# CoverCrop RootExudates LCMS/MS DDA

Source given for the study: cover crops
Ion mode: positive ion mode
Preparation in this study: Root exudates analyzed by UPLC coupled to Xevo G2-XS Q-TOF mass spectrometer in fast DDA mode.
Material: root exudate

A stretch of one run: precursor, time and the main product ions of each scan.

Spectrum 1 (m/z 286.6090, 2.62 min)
118.0662	100
130.0504	46
146.0599	46
91.0544	39
120.0799	25
123.0442	23
72.0809	20
136.0792	17
147.0554	15
120.0881	14
84.0506	12
174.1314	11
84.0443	10
105.0340	9
114.0933	9
119.0492	8
147.0800	7
270.1140	7
178.0573	7
223.0774	7
174.1423	6
136.1248	6
70.0661	6
180.0603	6
154.0719	6
167.0869	6
109.0638	5
121.0795	5

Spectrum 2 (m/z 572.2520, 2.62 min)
245.1296	100
391.1962	46
219.1482	45
391.2111	29
130.0529	27
245.1399	25
292.1264	23
219.1559	15
235.1069	14
127.0905	13
292.1401	12
130.0612	12
349.1718	10
148.0794	10
248.0939	9
247.1146	9
147.0788	9
120.0824	9
129.0635	9
203.1096	8
129.1010	8
146.0614	8
147.0712	8
246.1307	7
320.1288	7
127.0836	7
72.0812	7
84.0436	7

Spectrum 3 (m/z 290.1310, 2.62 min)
272.1484	100
111.0453	71
128.0715	55
172.0657	55
254.1423	52
172.0571	45
96.0438	21
98.0966	18
96.0512	17
174.1507	15
273.1507	14
157.0829	14
99.0465	12
129.0817	12
255.1468	10
273.1632	8
100.0756	8
126.0531	8
156.1419	7
190.0727	7
129.0708	7
212.0795	7
173.0786	7
97.0517	6
201.1032	6
144.9858	6
158.0720	6
99.0390	6

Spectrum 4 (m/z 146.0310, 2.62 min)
91.0565	100
77.0389	51
118.0662	50
117.0593	35
128.0540	22
104.0503	14
107.0486	12
117.0528	11
128.0469	11
131.0467	10
101.0406	8
131.0646	6
132.0600	5
92.0617	5
130.0761	5
130.0676	4
92.0549	4
129.0535	4
129.0600	4
104.0610	3
130.0591	3
131.0778	3

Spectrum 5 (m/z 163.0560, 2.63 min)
148.0638	100
120.0681	70
119.0598	13
149.0697	12
122.1076	11
119.0689	10
120.0784	10
91.0518	7
121.0897	7
121.0689	5
82.9851	5
79.0507	5
93.0563	4
79.0387	4
107.0407	4
108.0439	4
117.0472	4
91.0570	4
122.0974	3
105.0365	3
90.0322	3
93.0624	3

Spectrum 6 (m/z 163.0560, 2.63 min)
148.0634	100
120.0690	98
121.0904	21
91.0540	8
134.1138	5
149.0706	5
121.0703	5
63.9890	4
70.9843	4
110.9744	4
79.0557	4
107.0405	4
77.0412	4
144.9829	4
147.0518	4
131.0713	3
119.0617	3

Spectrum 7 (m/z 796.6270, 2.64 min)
608.2377	100
188.0920	97
170.0858	70
566.2218	44
608.2167	39
138.0534	28
170.0768	26
421.1529	25
609.2341	24
587.2220	21
168.0679	14
405.1391	14
406.1582	14
128.0712	14
494.1934	14
139.0682	13
423.1577	12
567.2216	12
204.0817	12
218.0648	11
405.1594	11
424.1617	11
186.0716	11
421.1301	11
602.1509	10
325.1458	10
387.1360	10
189.0958	9

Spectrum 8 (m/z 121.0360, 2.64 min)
77.0394	100
91.0554	40
103.0533	12
78.0416	7
102.0481	5
80.0546	4
79.0510	3

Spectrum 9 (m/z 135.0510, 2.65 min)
120.0811	100
107.0489	46
121.0896	42
77.0433	19
115.0558	17
77.0388	12
93.0570	10
120.0576	9
65.0386	8
91.0540	7
117.0569	7
117.0488	6
119.0345	6
119.0597	6
109.0432	6
94.0497	4
95.0767	4
77.0334	4
108.0555	3
119.0434	3
95.0518	3
106.0604	3
108.0800	3
93.0350	3

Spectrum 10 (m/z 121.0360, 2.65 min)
77.0384	100
77.0445	81
103.0543	41
65.0384	27
79.0546	19
107.0716	17
51.0275	15
78.0440	13
104.0557	13
106.0663	12
91.0511	11
94.0403	11
93.0560	10
102.0387	9
50.0152	7
78.0518	6
92.0597	6
102.0537	6
78.0398	6
104.0593	5
51.0145	5

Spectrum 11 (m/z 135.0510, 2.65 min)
120.0814	100
121.0877	89
107.0523	68
91.0556	37
77.0391	34
120.0747	29
135.0550	18
65.0348	17
95.0523	16
120.0909	15
66.0358	14
93.0599	11
117.0704	10
131.0728	10
105.0639	9
67.0557	8
115.0639	8
65.0395	7
106.0596	6
94.0670	6
79.0544	6
93.0649	6
94.0430	6
108.0558	6
93.0550	6
92.0258	5
93.0448	5
108.0793	5

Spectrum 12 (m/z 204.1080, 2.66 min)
162.1288	100
160.1140	97
146.0956	27
147.1087	27
121.0909	17
131.0760	8
145.0888	7
161.1190	7
171.1122	6
79.0540	6
100.0793	6
163.1339	5
146.1056	5
143.0869	5
147.1182	5
161.0823	5
134.0979	5
130.0663	4
159.0908	4
147.0837	4
156.0821	4
120.0851	4
143.0733	4
152.0630	4
158.0777	4
159.1026	4
163.0835	4
144.0651	4

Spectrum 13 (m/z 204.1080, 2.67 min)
162.1283	100
160.1145	71
146.1028	31
161.1192	24
120.0909	15
134.1007	12
130.0675	11
92.0603	9
123.1079	8
159.0783	8
186.1006	8
145.0882	7
107.0500	7
163.1297	6
163.1450	6
160.0642	6
94.0655	6
134.9121	6
186.1299	6
158.0926	5
139.0558	5
161.0449	5
146.0930	5
161.1092	5
142.0503	5
96.0521	5
158.0731	5
145.0671	4

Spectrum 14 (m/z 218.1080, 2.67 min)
154.1218	100
95.0887	63
91.0574	53
144.0837	41
119.0919	34
109.1003	30
145.0838	28
154.1303	18
202.0865	16
155.1363	16
146.0868	15
120.0565	15
109.1058	14
158.0910	14
93.0769	14
129.0065	13
172.1312	12
67.0557	12
132.0810	12
201.0463	11
173.1104	11
91.0507	10
143.0710	10
201.1066	10
155.1160	10
173.0764	9
120.0896	9
115.0576	8

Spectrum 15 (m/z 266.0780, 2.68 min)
120.0822	100
136.0761	55
91.0553	32
103.0608	21
119.0481	19
147.0396	19
84.0463	17
136.0865	16
118.0673	15
103.0541	13
115.0548	12
141.0792	11
74.0185	10
164.1074	9
165.0508	9
162.0690	9
120.0613	8
135.0793	8
148.1124	8
117.0578	8
230.1218	8
123.0453	7
105.0371	7
168.0658	7
186.0957	7
166.1222	7
122.0966	6
144.0779	6

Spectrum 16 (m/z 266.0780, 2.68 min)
120.0867	100
120.0794	80
84.0517	35
91.0561	33
136.0735	28
103.0517	20
186.0934	18
165.0618	17
121.0869	17
118.0642	16
161.0255	16
162.1005	16
220.1379	15
84.0427	14
104.0568	13
119.0495	13
107.0512	13
131.0661	11
65.0384	11
109.0830	10
123.0969	10
119.0707	10
107.0461	9
127.0786	9
248.1406	9
165.0527	9
136.1118	9
146.0585	9

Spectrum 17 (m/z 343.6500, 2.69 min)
146.0616	100
136.0752	63
118.0651	46
123.0457	42
135.0694	33
72.0811	33
141.1026	30
119.0494	30
165.0570	30
169.0978	30
127.0868	24
120.0828	23
136.0804	22
146.0939	20
100.0753	18
100.1119	17
147.0405	17
84.0788	16
173.0978	16
129.1010	14
213.1970	14
238.1205	13
325.2237	13
186.1276	13
114.0910	13
151.1187	13
129.1085	13
244.1294	12

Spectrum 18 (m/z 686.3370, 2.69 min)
505.2797	100
506.2866	38
505.2987	31
669.3300	18
473.2390	18
292.1636	18
474.2326	14
214.1169	14
146.0589	10
402.0992	10
146.0645	10
588.2473	9
379.2115	9
623.3079	9
434.0604	9
186.1167	9
213.0857	8
130.0675	8
391.2356	8
301.1663	7
626.1289	7
253.1381	7
625.2433	7
541.2445	7
627.3340	6
604.3112	6
279.0411	6
274.1584	6

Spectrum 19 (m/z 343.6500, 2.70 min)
146.0605	100
136.0759	64
100.1115	61
114.0926	52
84.0810	43
118.0654	43
186.1274	36
135.0691	33
174.0962	33
147.0621	32
141.1011	32
147.1116	31
91.0552	31
271.1229	31
136.1183	30
118.0733	28
130.0880	27
166.0511	27
129.1017	25
129.0706	25
72.0801	24
327.2240	24
120.0785	24
223.1343	23
110.0659	22
146.0950	21
285.1746	21
195.1504	20

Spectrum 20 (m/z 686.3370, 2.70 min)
505.2777	100
473.2408	59
292.1698	33
292.1587	28
506.2805	27
557.2585	25
342.9635	20
118.0640	14
474.2588	14
245.1287	13
146.0701	12
488.2521	10
130.1060	10
186.1217	10
275.1395	10
214.1238	9
147.0647	9
506.3026	9
402.1694	8
203.1078	8
431.0320	8
449.2357	8
497.1820	8
336.7826	8
533.2064	7
623.2673	7
677.2249	7
187.0843	7

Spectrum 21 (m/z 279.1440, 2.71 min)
201.0474	100
72.0448	41
146.0638	25
130.0884	16
202.0515	13
173.0650	7
138.0665	5
117.0612	3

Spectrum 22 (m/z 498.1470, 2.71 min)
369.1276	100
323.1199	36
351.1176	22
298.0903	11
438.1590	5
370.1334	4
370.1192	4
176.1188	4
370.1459	4
454.1893	4
411.1455	3
352.1231	3

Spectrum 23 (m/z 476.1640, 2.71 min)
138.0546	100
301.1414	52
148.0630	48
144.0689	19
186.0757	17
217.1426	16
168.0719	13
168.0622	12
139.0574	11
116.0717	9
126.0636	8
302.1597	8
126.0529	8
84.0438	7
144.0621	7
417.2442	7
149.0664	6
417.2280	5
212.0619	5
130.0485	5
102.0537	4
144.0789	4
205.9436	4
96.0464	4
315.1543	3

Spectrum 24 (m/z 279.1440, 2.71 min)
201.0466	100
72.0448	30
146.0664	20
130.0869	18
202.0511	7
146.0580	7
72.0520	5
136.0780	5
234.1541	4

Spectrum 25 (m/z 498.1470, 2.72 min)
369.1283	100
323.1230	33
351.1169	32
370.1356	13
298.0894	13
298.1026	7
452.1710	4
369.2099	3

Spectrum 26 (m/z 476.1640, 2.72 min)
138.0551	100
301.1429	47
148.0608	44
168.0664	40
186.0762	23
217.1463	16
144.0641	14
329.1337	11
417.2373	8
116.0732	8
126.0531	7
186.0849	7
130.0528	6
139.0589	6
130.0461	6
126.0605	6
258.0929	5
302.1412	5
84.0416	5
177.0948	4
417.1841	4
96.0438	4
169.0805	4
259.1100	4
84.0481	4
102.0521	4
476.1701	4
116.0684	3

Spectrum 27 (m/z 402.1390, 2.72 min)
282.1139	100
236.1088	93
299.1423	60
268.1526	30
282.1259	27
128.0847	26
265.0878	25
284.1348	21
283.1166	20
86.0967	18
283.1316	18
197.1366	17
250.1384	17
264.1033	16
238.1349	16
254.1315	15
370.1470	15
224.0746	15
237.1162	15
177.1010	14
129.1091	14
367.1583	14
119.0862	13
120.0735	13
367.1315	13
267.1048	13
315.0413	12
136.0751	12

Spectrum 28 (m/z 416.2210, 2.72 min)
133.0613	100
86.0992	84
171.1129	76
143.1175	56
143.1278	55
246.1422	51
72.0824	33
357.2129	26
134.0691	23
124.0739	21
257.1073	21
304.1623	21
103.0679	21
341.0567	20
197.0782	19
229.1093	19
223.1343	17
120.0885	16
291.1693	16
177.0998	15
216.1339	15
199.1514	14
241.1542	14
246.1589	14
86.0920	14
150.0332	13
76.0517	13
247.1072	13

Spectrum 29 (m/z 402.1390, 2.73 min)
282.1155	100
236.1112	71
299.1441	61
223.0763	39
265.0918	39
265.1058	27
268.1564	27
175.0936	25
299.1598	24
301.1584	23
169.0920	18
86.1012	17
102.0565	16
268.1444	16
283.1151	15
199.1926	14
221.1013	14
225.1215	13
253.1322	13
224.0813	13
267.0980	12
300.1433	12
112.0264	12
239.0852	12
243.1382	12
337.1448	12
233.0596	12
259.0420	12

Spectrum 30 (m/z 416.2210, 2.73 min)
143.1178	100
171.1124	75
133.0646	63
86.0963	61
304.1658	52
133.0577	46
357.2221	35
143.1286	34
246.1483	34
177.1021	29
229.1147	29
185.1702	24
171.1247	22
346.0995	21
127.1192	20
129.1010	20
269.1238	17
298.1715	17
229.1288	16
219.0288	16
246.1648	16
185.1341	15
312.0899	14
184.1390	14
380.1173	14
297.1313	13
176.0208	13
316.1895	13
